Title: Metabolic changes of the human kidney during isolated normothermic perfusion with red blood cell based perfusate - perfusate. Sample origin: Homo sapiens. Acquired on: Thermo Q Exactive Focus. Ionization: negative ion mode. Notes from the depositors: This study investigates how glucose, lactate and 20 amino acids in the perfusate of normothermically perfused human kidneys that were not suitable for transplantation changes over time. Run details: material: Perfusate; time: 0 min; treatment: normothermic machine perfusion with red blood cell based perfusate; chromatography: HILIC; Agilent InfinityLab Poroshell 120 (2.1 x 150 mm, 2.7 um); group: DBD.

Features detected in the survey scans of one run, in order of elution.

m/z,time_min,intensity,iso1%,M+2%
114.056,9.65,2.7e5,-,-
141.061,9.67,3.1e4,-,-
216.853,9.68,2.7e5,-,-
159.939,9.68,1.5e5,10,-
115.921,9.68,8.4e4,-,-
143.915,9.68,5.8e4,-,-
156.944,9.68,5.6e4,-,-
144.923,9.68,4.3e4,-,-
183.934,9.68,4.1e4,-,-
171.077,9.70,2.9e4,-,-
105.019,9.71,2.5e5,-,-
142.975,9.71,3.0e4,-,-
119.001,9.72,4.1e4,-,-
140.971,9.74,3.3e4,-,-
158.989,9.74,4.0e4,-,-
119.001,9.76,4.0e4,-,-
213.013,9.77,5.6e4,-,-
346.992,9.78,2.5e5,11,-
154.947,9.78,4.8e4,-,-
157.976,9.78,5.0e4,-,-
96.986,9.79,4.8e4,-,-
173.957,9.81,3.9e4,-,-
141.061,9.82,3.3e4,-,-
428.103,9.83,1.5e5,-,-
143.021,9.85,1.3e5,-,-
232.979,9.85,7.6e4,-,-
119.000,9.86,4.7e4,-,-
135.030,9.87,7.5e4,-,-
429.105,9.89,2.9e4,-,-
101.981,9.90,4.9e4,-,-
119.071,9.90,3.1e4,-,-
332.047,9.90,3.0e4,-,-
223.020,9.91,1.6e5,10,-
135.030,9.91,1.2e5,-,-
224.096,9.91,7.0e4,-,-
144.975,9.91,3.2e4,-,-
145.098,9.93,1.2e5,-,-
135.030,9.94,1.0e5,-,-
140.973,9.94,3.1e4,-,-
143.991,9.96,4.5e4,-,-
160.061,9.96,6.9e4,-,-
135.030,9.97,1.3e5,-,-
220.971,9.97,6.6e4,-,-
189.997,9.97,5.5e4,-,-
98.967,9.99,7.1e4,-,-
156.945,10.02,5.0e4,-,-
216.854,10.02,1.8e5,-,-
217.854,10.02,3.9e4,-,-
181.009,10.03,7.4e4,-,-
450.085,10.03,5.4e4,20,-
201.025,10.03,5.3e4,-,-
217.003,10.04,4.8e4,-,-
116.035,10.04,6.0e4,-,-
135.030,10.06,1.1e5,-,-
187.072,10.06,1.0e5,-,-
96.986,10.06,5.0e4,-,-
119.000,10.06,4.9e4,-,-
122.033,10.07,3.0e4,-,-
304.078,10.09,5.7e4,-,-
236.971,10.13,1.8e5,-,-
216.854,10.13,7.2e4,-,-
122.033,10.13,3.1e4,-,-
135.030,10.14,1.1e5,-,-
119.069,10.15,4.8e4,-,-
140.986,10.19,5.3e4,-,-
96.986,10.19,4.6e4,-,-
119.070,10.20,4.2e4,-,-
158.046,10.22,1.1e5,-,-
171.066,10.22,1.6e5,-,-
187.097,10.22,1.2e5,-,-
119.000,10.22,4.9e4,-,-
248.989,10.22,3.7e4,-,-
118.927,10.22,3.1e4,-,-
122.033,10.25,3.6e4,-,-
123.989,10.28,7.0e4,-,-
368.081,10.30,1.8e5,-,-
154.965,10.31,1.8e5,-,-
135.030,10.31,1.4e5,-,-
216.853,10.32,1.5e5,-,-
118.927,10.32,3.5e4,-,-
143.071,10.34,7.3e4,-,-
119.000,10.37,4.8e4,-,-
157.970,10.37,2.9e4,-,-
96.986,10.38,4.5e4,-,-
130.051,10.38,3.1e4,-,-
364.019,10.39,4.5e4,-,-
135.030,10.40,1.4e5,-,-
201.113,10.41,3.8e4,-,-
118.927,10.43,3.0e4,-,-
392.042,10.44,3.2e4,-,-
96.986,10.47,4.0e4,-,-
244.055,10.48,3.4e4,-,-
208.934,10.48,3.0e4,-,-
203.028,10.48,3.4e4,-,-
249.986,10.50,3.4e4,-,-
88.040,10.51,1.9e5,-,-
118.051,10.52,2.0e5,-,-
404.104,10.52,4.6e4,-,-
173.093,10.52,3.7e4,-,-
235.953,10.54,1.3e5,-,-
202.945,10.54,3.8e4,-,-
135.030,10.54,1.2e5,-,-
308.060,10.54,5.0e4,-,-
370.060,10.56,8.6e4,-,-
284.919,10.56,6.2e4,-,-
215.039,10.57,4.1e4,-,-
130.062,10.57,1.5e5,-,-
122.033,10.60,4.4e4,-,-
417.148,10.60,2.9e4,-,-
118.927,10.64,3.2e4,-,-
555.153,10.65,9.2e4,-,-
119.001,10.65,3.6e4,-,-
143.035,10.66,6.4e4,-,-
615.174,10.66,4.7e4,-,-
119.000,10.67,5.0e4,-,-
142.979,10.68,6.4e4,-,-
187.108,10.69,2.4e5,-,-
152.986,10.70,3.3e4,-,-
157.014,10.70,2.9e4,-,-
118.927,10.70,2.9e4,-,-
144.030,10.72,4.1e4,-,-
325.125,10.72,3.4e4,-,-
327.140,10.72,2.9e4,-,-
151.026,10.72,1.9e5,8,-
157.050,10.72,1.3e5,10,-
191.056,10.72,6.1e4,-,-
237.949,10.72,4.0e4,-,-
203.092,10.72,3.7e4,-,-
401.129,10.72,2.8e4,-,-
96.986,10.73,3.5e4,-,-
98.972,10.74,9.1e4,-,-
122.033,10.74,4.5e4,-,-
217.071,10.74,3.1e4,-,-
189.076,10.75,6.8e4,-,-
74.025,10.75,4.3e4,-,-
319.026,10.75,1.1e5,-,-
313.053,10.75,3.7e4,-,-
313.112,10.76,2.0e5,10,-
331.063,10.76,1.5e5,-,-
203.056,10.76,1.1e5,-,-
104.035,10.76,7.9e4,-,-
201.076,10.76,4.0e4,-,-
454.129,10.76,3.8e4,-,-
229.044,10.76,3.3e4,-,-
182.068,10.76,3.2e4,-,-
250.104,10.76,2.9e4,-,-
167.043,10.77,1.3e5,-,-
241.050,10.77,4.5e4,-,-
173.045,10.77,7.6e4,-,-
159.030,10.77,6.0e4,-,-
187.061,10.77,4.3e4,-,-
208.057,10.78,1.7e5,-,-
227.065,10.78,1.3e5,11,-
291.131,10.78,1.1e5,14,-
186.077,10.78,8.7e4,-,-
187.024,10.78,6.3e4,-,-
263.113,10.78,4.2e4,-,-
125.035,10.78,3.7e4,-,-
158.993,10.78,3.6e4,-,-
131.046,10.79,4.9e4,-,-
292.115,10.80,5.7e4,-,-
221.066,10.80,3.4e4,-,-
219.087,10.80,3.2e4,-,-
139.016,10.81,2.5e5,-,-
200.997,10.81,1.4e5,-,-
241.059,10.81,9.0e4,-,-
182.986,10.81,7.6e4,-,-
161.913,10.81,6.9e4,-,-
272.062,10.81,6.6e4,-,-
202.012,10.81,6.2e4,-,-
132.923,10.81,5.7e4,-,-
285.085,10.81,3.7e4,-,-
235.896,10.81,3.4e4,-,-
233.103,10.81,3.4e4,-,-
115.921,10.81,2.0e5,-,-
160.025,10.81,1.4e5,-,-
157.986,10.81,5.4e4,-,-
161.009,10.81,5.0e4,-,-
222.947,10.81,4.9e4,-,-
202.035,10.81,4.9e4,-,-
119.069,10.81,4.8e4,-,-
237.894,10.81,3.3e4,-,-
432.147,10.82,2.2e5,19,7
244.987,10.82,1.9e5,-,-
138.970,10.82,1.4e5,-,-
146.059,10.82,8.6e4,-,-
247.039,10.82,7.4e4,-,-
364.065,10.82,3.0e4,-,-
189.040,10.82,7.5e4,-,-
196.902,10.82,7.5e4,-,-
172.967,10.82,6.3e4,-,-
272.883,10.82,5.1e4,-,-
166.980,10.82,3.9e4,-,-
118.927,10.82,3.2e4,-,-
195.992,10.82,3.0e4,-,-
122.033,10.83,3.5e4,-,-
276.988,10.83,3.4e4,-,-
214.859,10.85,2.6e5,-,-
274.824,10.85,1.8e5,-,-
143.915,10.85,1.7e5,-,-
272.826,10.85,1.6e5,-,-
218.852,10.85,1.2e5,-,-
294.831,10.85,1.0e5,-,-
192.911,10.85,9.7e4,-,-
195.915,10.85,8.2e4,-,-
257.016,10.85,7.5e4,-,-
228.876,10.85,6.7e4,-,-
180.900,10.85,5.8e4,-,-
236.926,10.85,4.6e4,-,-
239.941,10.85,3.8e4,-,-
192.921,10.85,3.7e4,-,-
273.892,10.85,3.1e4,-,-
272.893,10.86,1.3e5,-,-
186.986,10.86,7.5e4,-,-
316.918,10.86,3.4e4,-,-
168.980,10.87,7.9e4,-,-
118.927,10.88,3.6e4,-,-
223.046,10.88,3.0e4,-,-
374.978,10.88,2.9e4,-,-
657.067,10.89,3.5e4,-,-
96.986,10.89,2.9e4,-,-
112.937,10.89,2.5e5,-,-
119.069,10.89,5.2e4,-,-
158.009,10.90,3.7e4,-,-
125.900,10.90,3.1e4,-,-
494.070,10.90,4.1e4,-,-
465.971,10.90,3.4e4,-,-
145.077,10.91,4.4e4,-,-
76.970,10.92,3.1e4,-,-
369.982,10.93,2.5e5,-,-
635.086,10.93,1.9e5,-,-
130.022,10.93,1.5e5,17,-
617.075,10.93,4.0e4,-,-
493.072,10.94,4.5e4,-,-
123.027,10.95,6.3e4,-,-
329.989,10.95,3.5e4,-,-
696.009,10.96,1.9e5,-,-
317.039,10.96,9.9e4,-,-
185.989,10.96,3.6e4,-,-
258.005,10.96,3.3e4,-,-
174.994,10.97,1.6e5,-,-
697.007,10.98,2.0e5,54,-
118.927,10.98,3.3e4,-,-
166.980,10.98,3.3e4,-,-
370.979,10.98,7.1e4,-,-
695.011,11.00,8.0e4,-,-
218.067,11.00,5.2e4,-,-
175.994,11.00,5.1e4,-,-
140.986,11.00,4.8e4,-,-
265.148,11.00,4.5e4,-,-
258.016,11.00,2.8e4,-,-
174.937,11.01,2.6e5,-,-
132.030,11.01,2.0e5,-,-
634.088,11.01,1.6e5,-,-
699.006,11.01,4.8e4,43,61
288.083,11.01,4.7e4,-,-
317.539,11.01,4.5e4,-,-
637.085,11.01,3.7e4,-,-
194.927,11.01,3.2e4,-,-
344.005,11.01,1.1e5,-,-
239.094,11.01,4.2e4,-,-
196.885,11.01,3.8e4,-,-
252.914,11.01,3.5e4,-,-
173.499,11.02,2.0e5,30,-
156.087,11.02,1.6e5,-,-
138.074,11.02,3.5e4,-,-
302.005,11.02,3.4e4,-,-
328.991,11.02,3.0e4,-,-
155.078,11.02,1.5e5,-,-
112.098,11.02,6.6e4,-,-
636.085,11.03,1.1e5,-,-
316.540,11.03,7.3e4,-,-
159.095,11.03,5.9e4,-,-
505.101,11.03,5.4e4,-,-
173.082,11.04,1.6e5,-,-
179.073,11.04,4.6e4,-,-
125.900,11.04,3.1e4,-,-
444.177,11.04,1.0e5,15,-
445.968,11.04,3.0e4,-,-
368.984,11.05,1.8e5,-,-
139.080,11.05,7.3e4,-,-
391.045,11.05,4.1e4,-,-
333.086,11.05,2.8e4,-,-
96.986,11.07,3.8e4,-,-
678.038,11.07,9.4e4,-,-
118.926,11.08,3.6e4,-,-
217.003,11.08,2.4e5,-,-
444.970,11.08,4.9e4,-,-
140.986,11.08,4.8e4,-,-
188.056,11.09,1.2e5,-,-
214.859,11.09,1.2e5,-,-
274.824,11.09,1.1e5,-,-
389.015,11.09,9.6e4,-,-
218.852,11.09,8.0e4,-,-
679.036,11.09,7.8e4,26,-
294.830,11.09,6.1e4,-,-
314.993,11.09,5.0e4,-,-
98.967,11.09,4.9e4,-,-
98.956,11.09,5.7e4,-,-
122.033,11.09,4.3e4,-,-
291.219,11.11,5.1e4,-,-
329.193,11.11,4.1e4,-,-
119.001,11.11,3.6e4,-,-
174.040,11.11,1.2e5,-,-
140.986,11.11,4.1e4,-,-
115.040,11.12,1.9e5,-,-
384.045,11.12,1.1e5,-,-
338.016,11.12,6.8e4,-,-
159.114,11.12,5.4e4,-,-
125.900,11.12,3.0e4,-,-
677.038,11.12,1.2e5,-,-
159.066,11.12,1.1e5,-,-
216.070,11.12,1.0e5,-,-
487.128,11.12,9.9e4,-,-
393.662,11.12,6.3e4,37,-
202.072,11.12,4.2e4,-,-
122.032,11.12,4.1e4,-,-
291.215,11.13,7.4e4,-,-
119.069,11.13,5.4e4,-,-
503.035,11.14,4.9e4,-,-
103.040,11.15,1.3e5,-,-
311.019,11.15,7.2e4,-,-
168.006,11.15,5.4e4,-,-
119.000,11.15,5.4e4,-,-
475.099,11.15,3.8e4,-,-
358.144,11.15,5.6e4,-,-
646.256,11.15,4.6e4,-,-
504.034,11.15,3.8e4,-,-
447.000,11.15,3.6e4,-,-
663.059,11.15,3.5e4,-,-
161.045,11.16,2.1e5,-,-
244.001,11.16,5.5e4,-,-
165.509,11.16,5.4e4,-,-
187.072,11.16,3.8e4,-,-
339.014,11.16,3.8e4,-,-
183.991,11.16,2.8e4,-,-
472.573,11.16,2.1e5,38,-
721.065,11.16,1.7e5,24,-
247.093,11.16,1.6e5,14,-
425.017,11.16,1.1e5,-,-
308.054,11.16,1.0e5,-,-
332.027,11.16,8.2e4,-,-
340.021,11.16,6.9e4,46,-
637.591,11.16,6.0e4,-,-
77.298,11.16,5.2e4,-,-
122.032,11.16,4.4e4,-,-
467.992,11.16,4.1e4,-,-
681.046,11.16,3.4e4,-,-
583.173,11.16,3.2e4,-,-
159.939,11.17,1.4e5,11,-
147.066,11.17,1.3e5,-,-
169.976,11.17,6.2e4,-,-
151.040,11.17,3.7e4,-,-
426.997,11.17,2.0e5,-,-
164.510,11.17,1.4e5,-,-
337.019,11.17,1.1e5,-,-
369.059,11.17,7.1e4,-,-
989.093,11.17,5.2e4,-,-
203.104,11.17,4.8e4,-,-
212.005,11.17,4.7e4,-,-
505.039,11.17,4.7e4,-,-
88.040,11.17,3.3e4,-,-
229.082,11.17,2.9e4,-,-
92.034,11.18,1.8e5,-,-
618.112,11.18,7.3e4,-,-
393.043,11.18,6.0e4,-,-
411.033,11.18,5.2e4,-,-
308.552,11.18,4.6e4,-,-
503.535,11.18,4.4e4,-,-
495.050,11.18,4.1e4,-,-
96.986,11.18,3.2e4,-,-
515.031,11.18,3.2e4,-,-
311.168,11.18,3.2e4,-,-
125.986,11.18,3.0e4,-,-
273.073,11.19,1.1e5,-,-
643.089,11.19,6.2e4,-,-
98.967,11.19,5.6e4,-,-
165.515,11.19,5.4e4,-,-
659.568,11.19,4.8e4,-,-
315.254,11.19,4.4e4,-,-
473.573,11.19,4.2e4,-,-
122.032,11.19,4.0e4,-,-
285.041,11.19,3.9e4,-,-
329.193,11.19,7.4e4,-,-
377.024,11.19,6.5e4,-,-
291.219,11.19,6.3e4,-,-
201.025,11.19,6.1e4,-,-
229.119,11.19,5.5e4,-,-
504.994,11.19,4.7e4,-,-
164.068,11.19,4.6e4,-,-
496.045,11.19,3.6e4,-,-
670.056,11.19,3.1e4,-,-
217.853,11.20,1.1e5,-,-
328.874,11.20,7.3e4,-,-
290.953,11.20,6.6e4,-,-
321.040,11.20,5.3e4,41,-
119.001,11.20,4.8e4,-,-
946.144,11.20,4.3e4,55,-
163.956,11.20,4.2e4,-,-
824.081,11.20,4.0e4,-,-
